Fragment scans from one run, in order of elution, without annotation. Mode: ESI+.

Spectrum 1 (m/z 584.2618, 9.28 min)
W (up to 5%): [269.1046,287.1331,271.1062,227.1180,271.1394,268.1205,211.0826,584.2629,284.1130,213.1034,569.2299,301.1473,257.1242,224.1059,285.1198]
M (5 to 20%): [286.1306,300.1414]
VS (over 50%): [299.1377]

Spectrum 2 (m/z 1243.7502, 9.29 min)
W (up to 5%): [368.1437,205.0907,114.0562,367.0160,467.3473,183.0342,860.6051,168.0626,98.9876,528.1882,537.5064,551.3160,188.0754]
M (5 to 20%): [204.0851,367.1428,186.0758]
VS (over 50%): [366.1379]

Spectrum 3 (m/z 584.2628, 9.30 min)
W (up to 5%): [227.1164,287.1346,271.1074,285.1251,584.2577,271.1418,213.1025,269.1013,301.1451,239.1174,284.1131,569.2448,226.1049,268.1216,211.0880]
S (20 to 50%): [286.1306,300.1419]
VS (over 50%): [299.1373]

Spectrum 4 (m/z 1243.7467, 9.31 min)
W (up to 5%): [536.4942,480.2719,366.0591,423.3060,435.1998,404.2741,222.1040]
M (5 to 20%): [367.1435,204.0845,368.1466]
VS (over 50%): [366.1369]

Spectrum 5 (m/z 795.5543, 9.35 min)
W (up to 5%): [451.3249,481.2786,368.3165,498.2829,463.2676,184.0708,355.2582,482.2877,369.3207,319.2400,452.2731,127.0227,499.3029,149.1265,742.5057]
M (5 to 20%): [367.3184,480.2778,462.2664,126.0231,337.2523]
S (20 to 50%): [450.3252]
VS (over 50%): [449.3227]

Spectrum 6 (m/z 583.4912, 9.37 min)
M (5 to 20%): [217.1929,236.2080,135.1161,285.2387,253.2200,287.1339,179.1472,227.1147,175.1535,218.2032,110.1063,133.1029,147.1154,151.1136,109.0989,203.1375,159.1158,187.1123,153.1277,185.1517,191.1777,111.0823,240.1202,127.0802]
S (20 to 50%): [235.2044,286.1318,300.1389]
VS (over 50%): [299.1388]

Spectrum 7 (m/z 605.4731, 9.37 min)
W (up to 5%): [101.0247,66.0555,113.0729,321.2007,340.2941,98.0681]
M (5 to 20%): [308.2226,321.2386,322.2571]
S (20 to 50%): [307.2260]
VS (over 50%): [605.4751]

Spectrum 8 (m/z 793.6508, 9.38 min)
W (up to 5%): [450.2799,208.0675,300.1223,368.3234,481.2799,498.2846,126.0012,373.2711,175.1446,164.0114,681.4785,243.1775,161.1320,117.0857,306.1752,184.0690,474.3164,159.1201]
M (5 to 20%): [462.2644,367.3149,126.0234,480.2769,451.3332,355.2615,337.2470,463.2673]
S (20 to 50%): [450.3232]
VS (over 50%): [449.3217]

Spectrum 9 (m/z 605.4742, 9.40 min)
M (5 to 20%): [321.2419,97.0482,449.3032,255.2170,273.9144,161.1306,342.0738,376.3899,137.1297,279.2190,215.0938]
VS (over 50%): [605.4760,307.2276]

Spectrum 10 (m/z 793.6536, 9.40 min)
W (up to 5%): [368.3148,369.3314,463.2892,463.2557,147.0835,111.1200,482.2598,146.0945,341.2987,742.5072,197.0971,356.2641,339.2862,461.1643,355.2276,355.2597]
M (5 to 20%): [367.3132,126.0214,337.2504,481.2822,338.2557,451.3268,498.2812,450.2697]
S (20 to 50%): [450.3311,480.2767,462.2686]
VS (over 50%): [449.3237]

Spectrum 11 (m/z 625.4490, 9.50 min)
W (up to 5%): [415.9702,353.9575,125.1340,300.0627,141.0204,248.9959,349.3185,478.9897,352.9641,140.9998,171.0113,204.9763,230.1635,331.9436,393.9754,477.9327,97.1053,163.1135,396.9363]
M (5 to 20%): [623.0311,540.0110,166.0981,477.9960,558.0102,431.3844,541.0128]
S (20 to 50%): [165.0926]
VS (over 50%): [622.0307]

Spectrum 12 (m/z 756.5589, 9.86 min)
W (up to 5%): [455.2763,627.3507,711.8996]
M (5 to 20%): [184.0706,268.9879,117.0873,265.0999]
VS (over 50%): [756.5562]

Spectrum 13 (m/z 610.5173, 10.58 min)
W (up to 5%): [592.5095,252.2681,253.2604,142.9354,283.2776,266.2750,282.2402,157.0557,348.2337,281.3039,121.0984,247.2447,143.0832,211.2070,252.2188,299.2786,134.1070,204.0598,135.1155,174.0073,201.1738]
S (20 to 50%): [282.2770,265.2684]
VS (over 50%): [264.2670]

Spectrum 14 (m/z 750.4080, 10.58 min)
W (up to 5%): [222.8681,175.1334,251.1185,392.9814]
M (5 to 20%): [633.5035,218.9290,164.9149,435.3409,634.5216,711.3251]
S (20 to 50%): [710.3837,711.3856,632.4934,712.3848]
VS (over 50%): [709.3786]

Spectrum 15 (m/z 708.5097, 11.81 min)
W (up to 5%): [495.2130,665.4574,440.2155,664.4013,708.5085,663.3755,364.1750,552.2119,135.0027,439.1371,663.2680,475.3105,563.3868]
M (5 to 20%): [439.2061,551.2689,609.3889,497.2716,553.3447,639.5033,640.4993]
S (20 to 50%): [608.3964,552.3326,664.4601,496.2697]
VS (over 50%): [551.3290,607.3928,495.2674,663.4554]

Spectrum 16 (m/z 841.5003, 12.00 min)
M (5 to 20%): [218.9204,208.8905,158.9621,841.5064,389.2627,135.0031,407.2553,90.9776,176.0672,270.9815,175.0340,120.9675,561.5070,206.8927,507.2462,274.8811,276.8764,386.2875]
S (20 to 50%): [216.9226,337.2680,226.9502,560.4973,457.2368,587.5195,284.9085,506.2368]
VS (over 50%): [505.2314,586.5172]

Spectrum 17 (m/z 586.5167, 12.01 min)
W (up to 5%): [279.1543,164.9078]
M (5 to 20%): [176.0689,240.9180,264.2606,133.9797,265.2645]
VS (over 50%): [586.5132]

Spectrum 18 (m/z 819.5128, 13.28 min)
W (up to 5%): [201.1367,171.1137,105.0756,159.0716,183.1140]
M (5 to 20%): [338.2714,386.2790,95.0861,385.2268,295.2552,362.2758,149.1261,440.1101,123.1206,117.0708,504.3175,129.0727,159.1175,339.2798,145.1012]
S (20 to 50%): [184.0734]
VS (over 50%): [337.2740,385.2737]

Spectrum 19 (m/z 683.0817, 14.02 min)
W (up to 5%): [621.9203,289.8627]
M (5 to 20%): [623.0119,624.0429,540.0148,233.9793,621.8669,392.4561,310.9282,188.9774,466.9084]
VS (over 50%): [622.0287]

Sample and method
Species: Mus musculus
Acquired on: maXis
Background: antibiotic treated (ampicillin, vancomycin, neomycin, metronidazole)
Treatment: gavage of Taurocholic acid
Method: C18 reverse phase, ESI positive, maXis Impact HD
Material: jejunum
Extract: methanol-water (7:3)
Health: healthy
Dataset: Antibiotic Mice All Tissue
Keywords: Antibiotics, Bile Acids, Mice tissue
